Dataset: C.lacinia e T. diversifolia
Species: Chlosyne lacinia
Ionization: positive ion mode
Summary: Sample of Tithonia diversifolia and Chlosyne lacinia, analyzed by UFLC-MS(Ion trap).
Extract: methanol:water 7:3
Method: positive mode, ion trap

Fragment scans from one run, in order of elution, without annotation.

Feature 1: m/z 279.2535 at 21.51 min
[219.1654 100]
[149.1303 89]
[205.1397 42]
[201.1493 25]
[215.2421 7]
[199.1185 4]

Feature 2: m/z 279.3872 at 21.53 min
[219.1377 100]
[149.1291 41]
[205.1308 39]
[201.1074 23]

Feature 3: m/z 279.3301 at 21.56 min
[219.1234 100]
[149.0848 44]
[205.1178 29]
[255.9926 6]
[121.0807 6]
[201.1195 5]
[223.0880 4]

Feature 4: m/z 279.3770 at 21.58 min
[219.1380 100]
[149.1306 49]
[205.1357 27]
[201.1387 20]
[235.2146 13]
[264.1796 5]

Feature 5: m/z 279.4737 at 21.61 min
[219.1548 100]
[205.0953 45]
[149.0854 43]
[201.1391 16]
[215.1604 9]
[172.1793 5]
[197.2104 5]
[233.2733 4]
[258.9922 4]

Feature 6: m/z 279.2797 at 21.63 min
[219.1147 100]
[149.1169 60]
[205.1203 19]
[201.0683 11]

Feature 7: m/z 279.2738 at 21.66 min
[219.1288 100]
[149.0911 41]
[201.1314 24]
[205.1795 21]
[261.1906 10]

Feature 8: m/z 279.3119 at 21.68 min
[219.1101 100]
[149.1396 40]
[201.0743 23]
[205.1683 15]
[173.2111 5]

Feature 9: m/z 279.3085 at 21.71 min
[219.1194 100]
[149.1487 69]
[201.1693 29]
[205.1574 29]
[233.1566 9]
[261.2357 6]
[188.0545 6]

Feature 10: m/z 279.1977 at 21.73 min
[219.1300 100]
[149.1519 47]
[201.1206 15]
[205.0771 11]

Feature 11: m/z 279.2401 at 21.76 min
[219.1174 100]
[149.1323 54]
[205.0688 20]
[201.0812 14]
[260.1563 6]

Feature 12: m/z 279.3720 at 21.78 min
[219.1544 100]
[149.0851 37]
[205.1000 34]
[201.0835 10]

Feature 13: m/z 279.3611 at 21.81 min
[219.1189 100]
[149.1202 66]
[205.1144 20]
[201.1287 10]
[204.2420 6]
[220.1354 6]
[159.1480 4]
[260.3044 4]

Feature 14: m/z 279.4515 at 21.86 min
[219.1656 100]
[149.0903 41]
[205.1581 30]
[201.1076 11]
[193.9922 5]

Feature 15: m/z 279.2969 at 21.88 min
[219.1095 100]
[149.1332 51]
[201.1594 16]
[204.9964 12]
[205.1996 9]
[261.1894 8]
[243.1794 4]

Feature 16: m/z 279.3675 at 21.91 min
[219.1108 100]
[149.0996 38]
[201.1623 23]
[204.9028 10]
[223.1774 9]
[205.1015 7]

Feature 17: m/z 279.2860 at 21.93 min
[219.1046 100]
[149.1532 35]
[205.1131 13]
[201.0866 12]
[223.1699 7]
[173.0258 5]

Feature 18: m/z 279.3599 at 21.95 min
[219.1183 100]
[149.1140 51]
[201.1556 10]
[205.1187 9]
[233.1389 6]

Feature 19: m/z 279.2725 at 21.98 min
[219.0909 100]
[149.1556 58]
[205.0499 25]
[201.1839 22]
[146.1793 5]

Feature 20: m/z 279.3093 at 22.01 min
[219.1331 100]
[149.0742 55]
[205.1204 39]
[201.1507 10]
[251.1486 9]
[222.9309 9]
[256.0545 5]
[204.8283 4]

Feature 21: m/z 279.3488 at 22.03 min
[219.1503 100]
[149.1103 39]
[205.1603 16]
[201.0552 11]

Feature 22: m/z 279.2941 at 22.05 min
[219.1297 100]
[149.0843 49]
[205.1541 20]
[201.1026 17]
[204.8382 5]
[261.2735 4]

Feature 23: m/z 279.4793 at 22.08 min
[219.1297 100]
[149.0972 51]
[205.1196 40]
[201.0826 24]
[110.0855 6]

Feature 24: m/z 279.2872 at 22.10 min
[219.1111 100]
[149.1044 58]
[201.1360 11]
[205.0269 7]
[223.1165 7]
[205.2436 5]
[195.2422 4]

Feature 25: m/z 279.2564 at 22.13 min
[219.1117 100]
[149.1099 54]
[205.0194 14]
[238.0785 11]
[201.0777 11]

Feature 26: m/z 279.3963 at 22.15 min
[219.1227 100]
[149.1393 59]
[205.1581 13]
[201.1410 11]
[204.9078 7]

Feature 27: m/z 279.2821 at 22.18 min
[219.1148 100]
[149.0875 50]
[205.1216 29]
[201.1472 15]

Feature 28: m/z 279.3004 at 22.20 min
[219.1417 100]
[149.1196 55]
[205.0795 28]
[201.0837 25]
[167.1004 9]
[201.2367 6]

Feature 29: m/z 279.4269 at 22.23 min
[219.1499 100]
[149.0947 49]
[201.1154 22]
[205.1444 16]

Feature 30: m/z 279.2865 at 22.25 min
[149.1000 100]
[219.1001 78]
[205.1432 38]
[261.0856 6]
[201.2151 6]
[194.0230 5]
[215.1172 4]

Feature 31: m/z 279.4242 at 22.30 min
[219.1216 100]
[149.1335 37]
[201.1370 16]
[205.0495 13]

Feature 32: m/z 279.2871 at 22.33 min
[219.1112 100]
[149.1094 63]
[205.1969 21]
[201.1431 19]
[241.0901 6]
[223.1235 5]
[246.2733 5]

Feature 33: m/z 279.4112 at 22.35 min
[219.1034 100]
[149.1075 63]
[201.1055 27]
[205.0875 22]
[243.0951 10]
[205.2624 5]
[260.3043 4]

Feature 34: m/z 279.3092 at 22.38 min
[219.1317 100]
[149.1418 37]
[205.1275 36]
[201.1215 18]
[222.1024 5]
[223.1123 4]

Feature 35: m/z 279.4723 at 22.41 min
[219.1360 100]
[149.1425 76]
[201.1342 37]
[205.1574 22]
[167.1369 9]

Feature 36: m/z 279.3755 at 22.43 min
[219.1150 100]
[149.1458 55]
[205.1727 27]
[201.0797 12]
[222.2402 7]
[204.9188 5]

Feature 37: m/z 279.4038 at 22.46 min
[219.1278 100]
[149.1554 51]
[205.1281 27]
[201.1207 9]
[121.1170 5]

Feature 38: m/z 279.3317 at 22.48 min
[219.1361 100]
[149.1035 41]
[205.0870 21]
[201.1956 13]
[222.2501 10]
[223.1740 7]

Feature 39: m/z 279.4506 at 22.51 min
[219.1501 100]
[149.1259 32]
[205.1442 15]
[201.1560 10]
[220.1993 4]

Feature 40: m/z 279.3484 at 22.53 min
[219.1169 100]
[149.1160 41]
[201.0768 18]
[205.1317 14]
[201.2507 6]

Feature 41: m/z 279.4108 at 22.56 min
[219.1268 100]
[149.0999 32]
[205.2249 26]
[200.9454 6]
[167.0659 5]

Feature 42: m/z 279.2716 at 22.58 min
[219.1181 100]
[149.1709 57]
[205.0437 28]
[201.1122 23]
[222.2118 12]
[247.1483 7]
[223.1726 5]

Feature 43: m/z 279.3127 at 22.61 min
[219.1396 100]
[149.0992 58]
[201.1051 24]
[205.1421 16]

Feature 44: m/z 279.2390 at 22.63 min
[219.1182 100]
[149.1176 48]
[205.1880 30]
[201.1241 21]

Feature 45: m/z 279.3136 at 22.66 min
[219.1210 100]
[149.0943 41]
[201.1375 15]
[204.9621 14]
[205.1766 12]
[163.1905 7]
[223.2731 4]

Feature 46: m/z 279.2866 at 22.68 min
[219.1130 100]
[149.1388 37]
[205.1216 28]
[201.1236 15]
[167.1672 5]

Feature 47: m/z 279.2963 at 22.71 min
[219.1266 100]
[149.1236 42]
[205.1243 23]
[201.1160 20]
[242.1994 5]

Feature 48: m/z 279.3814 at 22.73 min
[219.1425 100]
[149.1089 43]
[205.1677 37]
[201.1768 10]
[260.2108 7]

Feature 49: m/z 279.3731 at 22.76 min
[219.1324 100]
[149.0713 21]
[205.1023 15]
[201.0732 8]

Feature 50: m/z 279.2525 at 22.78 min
[219.1510 100]
[149.1057 43]
[205.0924 23]
[201.1305 22]
[204.8244 5]

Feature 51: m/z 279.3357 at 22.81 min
[219.1100 100]
[149.1143 52]
[205.1525 37]
[201.0847 9]
[223.2354 6]

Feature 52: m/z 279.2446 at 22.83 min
[219.1179 100]
[149.1277 61]
[205.1132 22]
[201.1122 12]
[261.2733 6]
[255.1968 4]

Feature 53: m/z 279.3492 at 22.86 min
[219.1261 100]
[149.1117 89]
[205.1432 33]
[201.1291 30]
[240.9609 8]

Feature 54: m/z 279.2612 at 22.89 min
[219.1492 100]
[149.0936 86]
[205.1157 39]
[201.1566 17]
[233.2385 7]

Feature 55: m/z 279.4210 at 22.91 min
[219.1482 100]
[149.1153 53]
[201.1306 20]
[205.0096 11]
[205.2111 6]

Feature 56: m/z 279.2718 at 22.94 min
[219.1208 100]
[149.1094 70]
[201.1601 23]
[205.1285 19]
[204.8602 6]
[223.1052 5]
[191.0545 4]

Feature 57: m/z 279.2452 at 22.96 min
[219.1304 100]
[149.1438 50]
[205.1339 18]
[201.1027 9]
[167.0851 6]
[191.1729 6]

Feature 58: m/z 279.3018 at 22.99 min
[219.1106 100]
[149.1019 58]
[205.1031 31]
[201.1194 24]
[223.1171 5]
[186.9919 5]
[257.1873 5]

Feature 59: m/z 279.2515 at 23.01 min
[219.1512 100]
[149.1378 52]
[205.1514 24]
[201.1256 10]
[194.0232 4]

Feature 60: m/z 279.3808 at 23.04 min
[219.1033 100]
[149.1249 60]
[205.1343 23]
[201.1244 9]
[249.3043 4]

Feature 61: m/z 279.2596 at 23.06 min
[219.1030 100]
[149.1323 57]
[201.1313 20]
[205.1286 18]
[215.0858 9]
[261.1479 4]

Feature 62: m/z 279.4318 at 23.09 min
[219.0897 100]
[205.1370 45]
[149.1506 44]
[201.1680 13]

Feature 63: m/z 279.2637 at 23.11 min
[219.1506 100]
[149.0938 75]
[205.1409 30]
[201.1395 13]
[237.1800 7]
[256.0234 4]
